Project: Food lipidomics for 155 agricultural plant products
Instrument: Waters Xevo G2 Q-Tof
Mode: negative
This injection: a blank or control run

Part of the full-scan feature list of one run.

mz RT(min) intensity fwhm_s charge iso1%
221.842 9.78 2.4e2 4 - -
194.086 9.78 1.4e2 2 - -
693.442 9.79 2.8e2 4 - -
672.467 9.79 2.3e2 2 - -
110.040 9.80 2.2e2 1 - -
691.438 9.80 1.0e2 3 - -
124.046 9.80 9.7e1 3 - -
142.882 9.80 2.4e2 1 - -
694.452 9.80 2.1e2 1 - -
187.946 9.80 1.1e2 3 - -
139.002 9.80 9.4e1 2 - -
106.040 9.81 2.6e2 7 - -
150.063 9.81 1.4e2 4 - -
182.837 9.81 2.4e2 2 - -
120.059 9.82 1.3e2 2 - -
119.947 9.82 9.3e1 3 - -
695.470 9.82 3.9e2 1 - -
257.815 9.83 2.0e2 1 - -
669.454 9.83 2.6e2 2 - -
123.058 9.83 1.6e2 3 - -
146.878 9.83 1.2e2 2 - -
146.966 9.84 3.4e2 2 - -
195.811 9.84 2.5e2 3 - -
216.904 9.85 1.3e2 2 - -
255.822 9.85 8.9e1 4 - -
148.052 9.85 2.1e2 3 - -
162.840 9.85 1.6e2 3 - -
127.051 9.86 1.9e2 5 - -
672.461 9.86 2.6e2 3 - -
485.269 9.86 1.1e2 2 - -
113.001 9.86 9.2e1 2 - -
110.038 9.88 1.4e2 2 - -
134.031 9.88 1.4e2 5 - -
694.450 9.88 2.6e2 3 - -
199.805 9.88 2.4e2 2 - -
734.455 9.88 1.5e2 3 - -
146.963 9.88 2.8e2 2 - -
120.053 9.88 1.9e2 2 - -
174.953 9.89 1.2e2 2 - -
146.879 9.89 1.4e2 2 - -
672.474 9.90 3.7e2 3 - -
219.843 9.90 3.0e2 1 - -
139.007 9.90 2.0e2 2 - -
221.837 9.90 1.4e2 2 - -
697.479 9.90 2.0e2 3 - -
107.025 9.90 1.4e2 3 - -
669.451 9.91 2.4e2 3 - -
142.882 9.91 2.3e2 7 - -
693.458 9.91 2.3e2 2 - -
199.801 9.91 1.6e2 3 - -
216.905 9.92 1.1e2 2 - -
130.040 9.92 1.0e2 3 - -
195.811 9.93 2.3e2 5 - -
146.963 9.93 3.1e2 1 - -
195.806 9.93 2.0e2 2 - -
112.996 9.93 9.1e1 1 - -
734.468 9.94 1.7e2 2 - -
125.037 9.94 1.5e2 2 - -
123.052 9.95 3.7e2 1 - -
693.454 9.95 3.2e2 2 - -
670.460 9.95 2.4e2 1 - -
112.985 9.95 1.7e2 1 - -
324.712 9.95 1.5e2 4 - -
138.031 9.95 1.3e2 2 - -
144.881 9.95 3.7e2 4 - -
697.463 9.95 2.8e2 1 1 42
146.880 9.95 9.1e1 2 - -
197.810 9.96 3.2e2 2 - -
696.476 9.96 2.2e2 2 - -
756.445 9.96 1.5e2 1 - -
123.056 9.96 2.2e2 2 - -
322.713 9.97 3.6e2 2 - -
182.836 9.97 1.3e2 3 - -
286.752 9.97 9.7e1 2 - -
694.447 9.97 1.3e2 3 - -
106.040 9.98 2.2e2 2 - -
112.992 9.99 2.6e2 1 - -
146.962 9.99 3.8e2 3 - -
697.480 9.99 1.7e2 2 - -
142.878 10.00 1.6e2 2 - -
672.468 10.00 3.2e2 3 - -
119.948 10.00 1.3e2 4 - -
121.030 10.00 1.0e2 2 - -
107.022 10.00 2.5e2 1 - -
199.802 10.01 2.0e2 3 - -
134.034 10.01 1.5e2 2 - -
693.445 10.02 2.2e2 2 - -
160.842 10.02 1.4e2 3 - -
137.032 10.02 1.9e2 1 - -
127.047 10.02 1.0e2 1 - -
137.022 10.03 8.6e1 2 - -
696.461 10.04 1.7e2 3 - -
106.039 10.04 1.6e2 2 - -
121.036 10.04 2.4e2 1 - -
112.998 10.05 2.4e2 2 - -
324.710 10.05 1.4e2 2 - -
322.714 10.06 3.8e2 3 - -
123.055 10.06 1.8e2 4 - -
673.478 10.06 1.5e2 2 - -
142.882 10.07 3.0e2 1 - -
110.037 10.07 1.8e2 2 - -
670.452 10.07 1.8e2 3 - -
160.847 10.07 1.0e2 2 - -
216.910 10.08 1.1e2 3 - -
195.808 10.08 2.4e2 2 - -
146.969 10.09 3.5e2 1 - -
142.879 10.09 1.9e2 2 - -
485.282 10.09 1.3e2 3 - -
693.458 10.09 4.0e2 2 - -
137.005 10.09 2.4e2 1 - -
144.881 10.10 3.5e2 5 - -
157.926 10.10 9.3e1 3 - -
139.005 10.10 1.6e2 2 - -
130.042 10.10 1.3e2 2 - -
670.445 10.11 3.8e2 1 - -
199.805 10.11 1.4e2 7 - -
694.450 10.11 1.0e2 2 - -
106.040 10.11 2.4e2 2 - -
110.032 10.11 1.3e2 1 - -
699.496 10.11 1.0e2 2 - -
693.437 10.12 1.9e2 3 - -
494.096 10.12 1.5e2 3 - -
160.836 10.12 9.7e1 1 - -
669.455 10.12 2.7e2 1 - -
318.716 10.12 1.6e2 4 - -
124.051 10.13 2.0e2 3 - -
136.052 10.13 1.6e2 3 - -
195.811 10.14 3.0e2 3 - -
181.931 10.15 2.7e2 2 - -
148.045 10.15 1.3e2 2 - -
146.878 10.15 1.6e2 4 - -
107.021 10.16 1.5e2 2 - -
669.443 10.17 3.3e2 2 1 55
324.710 10.17 2.5e2 3 - -
160.841 10.17 1.0e2 3 - -
123.056 10.17 2.7e2 1 - -
127.050 10.18 1.9e2 2 - -
696.471 10.18 1.2e2 4 - -
221.841 10.18 1.4e2 3 - -
197.807 10.18 3.5e2 10 - -
219.846 10.18 2.7e2 3 - -
769.447 10.18 1.0e2 2 - -
142.884 10.19 2.5e2 4 - -
219.841 10.19 2.7e2 4 - -
757.432 10.19 9.3e1 4 - -
672.460 10.20 3.1e2 3 - -
324.978 10.20 1.3e2 3 - -
255.821 10.20 2.6e2 1 - -
732.438 10.20 1.9e2 2 - -
160.846 10.20 1.0e2 2 - -
139.007 10.21 1.7e2 2 - -
119.946 10.21 1.4e2 2 - -
130.042 10.21 2.0e2 2 - -
673.467 10.22 1.2e2 2 - -
146.882 10.22 1.1e2 2 - -
181.933 10.23 2.9e2 2 - -
324.711 10.23 1.6e2 4 - -
106.040 10.25 2.3e2 1 - -
107.025 10.25 1.1e2 3 - -
150.065 10.25 1.9e2 3 - -
494.109 10.25 2.0e2 1 - -
485.291 10.25 1.8e2 2 - -
697.475 10.26 2.3e2 8 - -
485.278 10.26 1.2e2 1 - -
123.058 10.26 2.5e2 2 - -
672.466 10.27 3.0e2 2 - -
693.446 10.27 2.5e2 7 - -
673.492 10.27 2.0e2 2 - -
187.937 10.27 1.9e2 3 - -
130.042 10.27 1.6e2 2 - -
117.018 10.27 1.0e2 3 - -
197.806 10.27 2.4e2 3 - -
134.032 10.27 1.2e2 2 - -
673.475 10.28 1.4e2 2 - -
670.434 10.28 1.3e2 2 - -
127.049 10.28 1.4e2 3 - -
320.716 10.29 3.1e2 5 - -
124.050 10.29 2.1e2 3 - -
318.716 10.29 2.0e2 1 - -
187.940 10.29 1.7e2 1 - -
137.008 10.30 1.2e2 1 - -
144.875 10.30 1.8e2 2 - -
221.841 10.30 1.6e2 1 - -
322.714 10.30 3.5e2 3 - -
485.275 10.30 1.8e2 2 - -
119.950 10.31 2.2e2 1 - -
672.465 10.32 2.5e2 1 - -
120.053 10.32 1.7e2 3 - -
136.047 10.32 1.3e2 3 - -
199.802 10.32 1.1e2 1 - -
140.045 10.32 9.8e1 1 - -
134.036 10.32 3.0e2 2 - -
182.836 10.32 1.3e2 3 - -
146.964 10.33 3.7e2 2 - -
224.898 10.33 1.0e2 2 - -
231.934 10.33 1.2e2 1 - -
139.006 10.34 1.2e2 1 - -
121.038 10.34 1.0e2 6 - -
691.426 10.35 1.8e2 2 - -
672.477 10.35 1.8e2 2 - -
